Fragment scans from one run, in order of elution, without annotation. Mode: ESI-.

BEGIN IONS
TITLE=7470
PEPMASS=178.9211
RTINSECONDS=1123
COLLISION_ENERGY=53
54.398 61
57.976 100
65.706 58
88.100 63
END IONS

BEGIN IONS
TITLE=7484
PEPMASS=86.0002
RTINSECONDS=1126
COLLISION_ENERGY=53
65.234 36
66.751 32
67.485 36
75.002 38
86.000 100
END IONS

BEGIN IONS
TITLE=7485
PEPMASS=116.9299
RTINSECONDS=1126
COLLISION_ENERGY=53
71.050 25
73.030 36
97.099 22
99.927 100
116.930 86
END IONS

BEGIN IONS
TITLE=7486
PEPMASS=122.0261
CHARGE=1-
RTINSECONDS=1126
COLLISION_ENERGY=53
61.988 69
67.911 41
91.973 48
94.031 100
122.026 99
END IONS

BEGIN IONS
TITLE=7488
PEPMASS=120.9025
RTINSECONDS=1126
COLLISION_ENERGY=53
52.158 77
86.419 82
91.972 100
92.620 100
95.132 93
99.497 91
113.833 82
END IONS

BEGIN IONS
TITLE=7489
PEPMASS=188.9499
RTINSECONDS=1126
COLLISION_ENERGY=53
67.227 87
75.085 81
87.371 100
91.199 84
91.834 97
110.450 92
END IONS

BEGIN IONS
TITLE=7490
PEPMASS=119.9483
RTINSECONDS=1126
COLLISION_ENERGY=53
54.520 15
56.939 15
57.835 15
58.709 16
58.912 15
59.506 16
61.988 100
65.478 17
105.681 18
108.337 21
END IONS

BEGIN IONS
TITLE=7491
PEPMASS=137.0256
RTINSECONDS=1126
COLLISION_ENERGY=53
60.291 18
75.233 21
76.113 18
82.743 21
91.538 28
93.035 100
137.025 24
END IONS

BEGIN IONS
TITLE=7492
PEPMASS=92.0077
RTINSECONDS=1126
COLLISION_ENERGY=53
58.318 92
69.971 100
71.610 94
83.780 91
END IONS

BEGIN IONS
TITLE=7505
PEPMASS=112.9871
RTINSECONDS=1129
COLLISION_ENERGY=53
68.996 100
78.917 5
86.946 5
97.118 5
END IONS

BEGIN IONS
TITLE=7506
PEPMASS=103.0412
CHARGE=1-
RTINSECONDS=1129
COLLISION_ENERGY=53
57.034 38
59.014 100
73.030 34
103.041 61
END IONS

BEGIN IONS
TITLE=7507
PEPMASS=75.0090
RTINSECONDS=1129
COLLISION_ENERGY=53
54.202 6
73.291 7
75.009 100
END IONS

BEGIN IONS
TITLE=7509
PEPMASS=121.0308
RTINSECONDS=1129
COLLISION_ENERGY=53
55.621 15
58.825 15
62.786 17
69.810 14
79.476 14
82.690 14
93.834 16
93.881 15
98.865 16
121.031 100
END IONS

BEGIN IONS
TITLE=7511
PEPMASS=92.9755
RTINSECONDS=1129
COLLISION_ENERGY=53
57.244 77
63.916 90
73.676 100
85.770 94
END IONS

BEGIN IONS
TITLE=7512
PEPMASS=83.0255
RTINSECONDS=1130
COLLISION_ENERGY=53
52.115 22
56.596 21
60.214 27
62.363 22
76.502 28
83.026 100
END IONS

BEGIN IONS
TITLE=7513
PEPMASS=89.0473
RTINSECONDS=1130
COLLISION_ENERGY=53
71.014 100
72.993 22
87.010 62
END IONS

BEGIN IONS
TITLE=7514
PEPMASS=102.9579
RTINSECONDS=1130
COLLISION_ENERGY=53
57.034 38
59.014 100
73.030 43
87.926 21
END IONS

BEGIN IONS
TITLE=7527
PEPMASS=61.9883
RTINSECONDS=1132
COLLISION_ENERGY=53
61.988 100
END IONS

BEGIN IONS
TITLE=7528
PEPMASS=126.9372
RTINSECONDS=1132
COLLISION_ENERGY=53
52.075 34
57.565 34
58.268 32
65.774 44
82.947 100
100.361 35
111.728 36
112.330 43
115.709 35
117.664 37
END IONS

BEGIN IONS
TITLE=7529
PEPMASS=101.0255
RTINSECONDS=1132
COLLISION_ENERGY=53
68.915 60
73.030 100
END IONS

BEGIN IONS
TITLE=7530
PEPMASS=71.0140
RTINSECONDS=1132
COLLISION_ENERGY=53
61.241 46
71.014 100
END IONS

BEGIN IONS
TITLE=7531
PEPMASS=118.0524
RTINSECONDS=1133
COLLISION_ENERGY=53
57.184 57
72.009 100
74.025 73
84.140 64
98.274 98
115.179 70
END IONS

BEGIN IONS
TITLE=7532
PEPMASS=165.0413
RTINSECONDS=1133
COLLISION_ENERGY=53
52.665 86
56.457 98
62.316 94
70.018 100
END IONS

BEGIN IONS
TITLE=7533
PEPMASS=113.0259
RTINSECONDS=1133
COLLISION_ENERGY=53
53.551 4
62.235 5
65.039 5
66.148 5
68.996 100
99.582 5
109.710 6
END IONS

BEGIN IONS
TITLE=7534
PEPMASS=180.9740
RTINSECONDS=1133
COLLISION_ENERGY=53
58.451 66
65.690 85
88.477 76
97.104 87
98.537 94
128.908 79
167.419 100
END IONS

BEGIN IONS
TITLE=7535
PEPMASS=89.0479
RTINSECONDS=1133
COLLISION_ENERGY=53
71.014 100
87.009 58
END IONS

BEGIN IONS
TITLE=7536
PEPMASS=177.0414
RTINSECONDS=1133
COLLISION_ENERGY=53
54.934 73
64.790 96
71.359 91
72.197 99
82.496 87
90.162 92
97.637 100
131.792 95
END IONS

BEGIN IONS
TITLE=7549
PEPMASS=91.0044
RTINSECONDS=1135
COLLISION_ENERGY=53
60.133 100
60.904 91
64.049 90
END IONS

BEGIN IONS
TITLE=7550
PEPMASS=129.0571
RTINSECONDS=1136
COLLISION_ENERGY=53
66.933 30
75.093 28
84.944 100
97.098 32
END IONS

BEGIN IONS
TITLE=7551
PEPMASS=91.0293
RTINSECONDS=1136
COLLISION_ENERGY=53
69.759 26
71.732 23
79.666 27
91.030 100
END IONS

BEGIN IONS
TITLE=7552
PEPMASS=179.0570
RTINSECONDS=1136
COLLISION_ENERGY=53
53.670 80
55.588 86
55.601 99
65.327 100
69.017 95
END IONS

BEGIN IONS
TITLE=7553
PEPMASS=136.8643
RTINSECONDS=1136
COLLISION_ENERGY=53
56.900 20
66.090 19
93.036 94
136.864 100
END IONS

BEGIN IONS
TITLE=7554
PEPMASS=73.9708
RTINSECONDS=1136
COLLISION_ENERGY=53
53.435 100
END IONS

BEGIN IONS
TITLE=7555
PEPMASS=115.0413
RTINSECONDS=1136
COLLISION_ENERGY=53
52.531 77
55.300 94
62.809 90
68.812 88
69.921 96
87.171 100
END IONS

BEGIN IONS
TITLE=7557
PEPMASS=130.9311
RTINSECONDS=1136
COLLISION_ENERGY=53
70.995 55
85.067 100
93.874 58
END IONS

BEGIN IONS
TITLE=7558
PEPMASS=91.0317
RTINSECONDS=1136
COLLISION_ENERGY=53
53.697 21
58.713 25
59.465 20
63.407 19
64.328 20
66.291 21
76.643 21
85.445 27
91.030 100
END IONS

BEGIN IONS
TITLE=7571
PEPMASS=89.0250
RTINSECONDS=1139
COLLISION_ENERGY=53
71.014 3
87.009 2
89.025 100
END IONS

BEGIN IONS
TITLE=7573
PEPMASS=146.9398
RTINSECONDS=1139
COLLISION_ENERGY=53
53.025 3
61.988 100
76.024 3
87.982 4
89.026 8
98.898 4
102.950 6
END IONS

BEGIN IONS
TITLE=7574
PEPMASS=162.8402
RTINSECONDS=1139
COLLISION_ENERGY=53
57.126 16
68.298 14
99.573 18
138.407 16
138.419 17
162.840 100
END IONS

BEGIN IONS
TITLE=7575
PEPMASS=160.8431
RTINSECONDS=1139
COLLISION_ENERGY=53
56.040 16
56.067 18
57.914 17
59.014 29
73.030 50
160.844 100
END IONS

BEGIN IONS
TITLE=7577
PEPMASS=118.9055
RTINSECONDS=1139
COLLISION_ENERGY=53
89.853 82
91.974 100
98.682 88
116.365 82
END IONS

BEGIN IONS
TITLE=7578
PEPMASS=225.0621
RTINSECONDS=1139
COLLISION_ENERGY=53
77.685 75
78.446 78
102.522 94
136.389 100
154.538 75
155.743 78
162.483 75
176.153 83
195.382 82
209.914 87
END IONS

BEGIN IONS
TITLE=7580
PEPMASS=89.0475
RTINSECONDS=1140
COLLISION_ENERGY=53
71.014 100
87.009 69
END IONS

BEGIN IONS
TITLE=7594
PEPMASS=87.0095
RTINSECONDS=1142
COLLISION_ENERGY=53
56.546 18
57.899 15
60.261 15
87.010 100
END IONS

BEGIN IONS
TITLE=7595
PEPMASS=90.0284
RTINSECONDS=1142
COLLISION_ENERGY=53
61.809 4
74.433 5
90.029 100
END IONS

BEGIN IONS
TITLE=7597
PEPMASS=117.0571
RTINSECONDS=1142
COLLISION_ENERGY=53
87.888 54
99.926 100
117.057 82
END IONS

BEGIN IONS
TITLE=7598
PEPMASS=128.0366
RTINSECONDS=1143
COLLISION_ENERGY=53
88.011 48
91.977 57
99.047 100
128.037 68
END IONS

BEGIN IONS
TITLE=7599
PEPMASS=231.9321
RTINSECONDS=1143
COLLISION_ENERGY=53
50.414 85
51.793 72
61.924 70
68.425 82
86.283 82
87.781 84
95.461 86
126.410 79
140.127 100
179.987 95
END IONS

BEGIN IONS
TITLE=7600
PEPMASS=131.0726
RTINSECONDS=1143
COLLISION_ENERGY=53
54.987 48
85.066 100
94.951 44
131.072 56
END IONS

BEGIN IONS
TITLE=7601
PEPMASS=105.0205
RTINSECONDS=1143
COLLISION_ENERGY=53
56.784 67
58.100 80
89.509 77
91.975 100
END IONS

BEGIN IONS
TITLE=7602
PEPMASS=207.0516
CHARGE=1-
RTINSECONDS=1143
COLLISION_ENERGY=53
62.989 89
63.972 87
109.982 96
185.797 100
END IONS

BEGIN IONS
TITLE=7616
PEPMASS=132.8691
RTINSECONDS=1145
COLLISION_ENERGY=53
59.015 8
89.991 9
100.054 8
132.869 100
END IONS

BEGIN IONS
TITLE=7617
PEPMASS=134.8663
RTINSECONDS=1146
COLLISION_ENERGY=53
51.322 5
52.520 6
52.784 5
58.271 5
69.399 7
77.610 6
89.025 8
97.605 7
126.411 7
134.867 100
END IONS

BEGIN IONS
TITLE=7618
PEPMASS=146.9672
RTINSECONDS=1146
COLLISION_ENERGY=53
61.988 100
87.926 13
89.025 12
102.950 14
END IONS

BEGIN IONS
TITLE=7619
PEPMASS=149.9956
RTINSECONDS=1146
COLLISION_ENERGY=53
50.880 74
76.621 89
90.238 100
106.006 89
112.099 87
END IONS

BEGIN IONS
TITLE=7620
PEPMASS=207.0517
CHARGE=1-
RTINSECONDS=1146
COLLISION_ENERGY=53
54.680 66
59.671 67
81.906 77
91.652 74
94.710 100
113.625 89
119.818 86
154.408 100
155.556 81
191.843 95
END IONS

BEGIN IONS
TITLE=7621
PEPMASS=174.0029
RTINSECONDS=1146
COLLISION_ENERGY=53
59.954 5
61.988 100
76.051 7
89.025 9
91.975 8
END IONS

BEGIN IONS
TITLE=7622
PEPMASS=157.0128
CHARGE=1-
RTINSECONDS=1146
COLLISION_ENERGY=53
53.966 12
55.936 17
66.079 15
89.025 100
END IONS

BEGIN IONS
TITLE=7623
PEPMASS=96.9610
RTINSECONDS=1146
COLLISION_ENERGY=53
52.959 9
78.960 45
79.958 36
96.961 100
END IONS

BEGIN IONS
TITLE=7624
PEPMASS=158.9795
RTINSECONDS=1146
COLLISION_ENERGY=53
57.505 88
57.538 71
57.865 78
64.704 84
87.233 98
125.646 90
149.293 100
END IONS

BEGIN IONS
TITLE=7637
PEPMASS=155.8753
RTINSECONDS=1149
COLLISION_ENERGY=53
57.976 100
59.612 10
60.481 9
62.200 12
70.436 10
81.838 13
155.875 14
END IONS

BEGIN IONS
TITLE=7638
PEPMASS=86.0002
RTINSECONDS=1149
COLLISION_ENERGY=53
50.856 61
68.222 68
71.428 58
72.294 63
74.194 71
86.000 100
END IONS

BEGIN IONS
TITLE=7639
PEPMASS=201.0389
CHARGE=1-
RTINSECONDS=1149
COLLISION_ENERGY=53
51.993 15
55.901 15
89.025 100
148.865 22
199.049 24
END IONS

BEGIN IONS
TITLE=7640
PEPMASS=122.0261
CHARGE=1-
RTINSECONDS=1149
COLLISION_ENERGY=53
50.824 40
61.988 100
64.204 46
93.304 50
94.031 99
122.026 88
END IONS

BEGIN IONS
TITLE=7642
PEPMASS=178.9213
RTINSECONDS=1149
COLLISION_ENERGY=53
57.976 88
59.014 93
76.073 100
82.046 79
104.939 87
END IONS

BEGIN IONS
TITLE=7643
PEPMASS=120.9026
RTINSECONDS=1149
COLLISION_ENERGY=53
52.760 74
55.019 74
58.136 89
62.141 97
85.539 95
113.253 100
END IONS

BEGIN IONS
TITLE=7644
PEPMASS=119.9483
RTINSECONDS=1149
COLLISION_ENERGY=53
59.903 11
61.988 100
67.098 13
69.984 10
97.861 12
117.979 13
END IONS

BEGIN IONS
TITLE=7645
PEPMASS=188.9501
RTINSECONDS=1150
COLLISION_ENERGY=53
91.094 64
94.007 69
144.960 100
168.902 65
END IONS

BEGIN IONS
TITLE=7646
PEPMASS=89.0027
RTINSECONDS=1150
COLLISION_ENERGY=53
71.014 100
87.009 53
END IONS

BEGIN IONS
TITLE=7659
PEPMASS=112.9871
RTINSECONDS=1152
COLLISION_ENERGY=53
57.047 4
59.014 5
68.996 100
112.987 6
END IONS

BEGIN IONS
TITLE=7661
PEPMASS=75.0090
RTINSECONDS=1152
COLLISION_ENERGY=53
51.195 6
53.513 6
57.991 7
58.753 7
75.009 100
END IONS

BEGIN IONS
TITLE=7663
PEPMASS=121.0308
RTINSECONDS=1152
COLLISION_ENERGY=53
50.146 16
69.937 17
76.745 17
78.265 16
80.113 17
86.455 16
111.733 16
121.031 100
END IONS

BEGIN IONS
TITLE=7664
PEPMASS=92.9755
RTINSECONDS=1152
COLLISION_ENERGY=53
50.402 71
50.512 75
67.660 92
68.681 100
80.631 91
END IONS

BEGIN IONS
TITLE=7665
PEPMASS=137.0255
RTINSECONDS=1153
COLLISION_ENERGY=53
51.800 14
60.151 19
69.067 21
75.466 17
93.036 100
END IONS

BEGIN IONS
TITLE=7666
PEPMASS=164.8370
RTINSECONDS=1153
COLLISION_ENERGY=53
53.736 76
87.167 100
106.716 89
135.964 89
136.241 87
END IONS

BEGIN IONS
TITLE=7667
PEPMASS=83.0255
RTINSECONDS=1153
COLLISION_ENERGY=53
54.908 36
60.287 40
63.079 41
69.152 39
83.026 100
END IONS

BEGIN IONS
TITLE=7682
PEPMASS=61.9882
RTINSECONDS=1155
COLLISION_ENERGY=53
61.988 100
END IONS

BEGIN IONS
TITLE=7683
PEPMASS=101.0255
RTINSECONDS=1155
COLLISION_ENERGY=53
59.014 100
78.961 53
94.034 69
101.026 59
END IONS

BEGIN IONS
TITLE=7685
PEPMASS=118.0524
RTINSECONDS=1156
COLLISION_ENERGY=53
54.105 92
63.418 85
72.397 100
74.025 100
END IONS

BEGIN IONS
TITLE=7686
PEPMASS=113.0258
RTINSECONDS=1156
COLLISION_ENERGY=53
53.484 4
63.580 6
68.996 100
END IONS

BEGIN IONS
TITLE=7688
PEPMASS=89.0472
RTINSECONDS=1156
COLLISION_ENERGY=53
71.014 100
87.010 67
END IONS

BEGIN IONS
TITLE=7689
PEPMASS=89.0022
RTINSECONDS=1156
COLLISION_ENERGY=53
71.014 100
87.009 55
END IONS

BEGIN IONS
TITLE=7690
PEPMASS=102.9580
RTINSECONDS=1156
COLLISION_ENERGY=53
57.034 39
59.014 100
73.030 44
END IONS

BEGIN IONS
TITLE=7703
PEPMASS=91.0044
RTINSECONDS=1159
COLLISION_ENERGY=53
50.158 58
64.693 70
79.298 82
87.446 100
END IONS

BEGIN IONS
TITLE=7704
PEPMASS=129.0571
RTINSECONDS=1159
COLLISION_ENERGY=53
53.821 17
59.794 20
84.944 100
121.583 24
END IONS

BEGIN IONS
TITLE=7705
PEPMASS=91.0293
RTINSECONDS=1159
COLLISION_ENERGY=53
51.881 34
52.592 34
53.057 36
61.903 33
64.232 34
64.461 34
69.188 36
83.205 35
88.558 34
91.029 100
END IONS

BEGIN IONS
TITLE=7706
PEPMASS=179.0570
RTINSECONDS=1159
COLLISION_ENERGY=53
57.976 94
73.100 82
122.896 100
154.011 79
END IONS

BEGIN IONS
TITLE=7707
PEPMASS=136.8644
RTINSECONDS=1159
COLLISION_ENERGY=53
60.591 21
63.562 19
73.343 25
88.300 23
93.035 100
126.693 20
134.083 19
136.864 85
END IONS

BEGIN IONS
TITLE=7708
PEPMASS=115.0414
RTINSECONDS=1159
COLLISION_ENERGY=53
50.922 76
53.042 85
63.324 99
65.746 96
76.239 91
89.707 93
97.780 99
107.699 100
END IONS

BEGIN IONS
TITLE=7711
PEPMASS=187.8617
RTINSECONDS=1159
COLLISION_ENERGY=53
50.552 94
60.498 75
71.414 89
79.409 84
88.491 99
145.017 100
173.527 91
185.265 97
END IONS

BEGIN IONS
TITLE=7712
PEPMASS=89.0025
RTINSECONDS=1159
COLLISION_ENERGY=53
71.014 100
87.009 64
END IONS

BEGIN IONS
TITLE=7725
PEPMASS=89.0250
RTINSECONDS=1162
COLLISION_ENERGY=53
71.014 3
87.009 2
89.025 100
END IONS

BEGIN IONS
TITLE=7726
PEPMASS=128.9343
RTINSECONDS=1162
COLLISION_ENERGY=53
51.795 20
57.013 20
63.351 32
75.275 22
84.944 100
97.521 24
105.877 27
END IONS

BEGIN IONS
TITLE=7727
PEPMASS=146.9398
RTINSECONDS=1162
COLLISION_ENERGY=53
58.959 5
61.988 100
69.974 5
83.878 5
87.926 10
89.025 12
102.950 8
109.904 5
139.126 5
END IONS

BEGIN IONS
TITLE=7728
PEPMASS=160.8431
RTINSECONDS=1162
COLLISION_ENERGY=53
73.030 58
91.920 34
114.143 42
160.843 100
END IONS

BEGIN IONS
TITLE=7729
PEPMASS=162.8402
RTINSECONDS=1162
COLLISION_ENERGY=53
55.623 19
57.848 19
76.291 24
92.356 26
105.300 22
118.052 23
162.840 100
END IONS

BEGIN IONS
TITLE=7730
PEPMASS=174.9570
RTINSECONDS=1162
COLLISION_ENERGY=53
60.995 14
90.972 53
118.968 100
146.963 79
END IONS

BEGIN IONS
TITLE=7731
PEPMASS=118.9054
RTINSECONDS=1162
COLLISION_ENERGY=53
50.856 60
51.098 65
87.972 100
102.409 83
END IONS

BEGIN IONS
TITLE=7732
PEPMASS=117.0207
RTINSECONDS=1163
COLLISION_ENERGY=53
59.014 38
72.019 34
99.927 100
END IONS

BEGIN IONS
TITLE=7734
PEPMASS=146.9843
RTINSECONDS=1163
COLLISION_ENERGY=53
61.988 100
87.926 5
89.025 9
102.950 6
END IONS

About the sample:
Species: Rattus norvegicus
Mass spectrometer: Thermo Q Exactive Orbitrap
Treatment: vehicle (saline)
Material: serum
Health: control (group housed)
Time: 3 weeks treatment
Run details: group: Control; chromatography: HILIC; SeQuant ZIC-HILIC (150 x 2.1mm,5um)
Title: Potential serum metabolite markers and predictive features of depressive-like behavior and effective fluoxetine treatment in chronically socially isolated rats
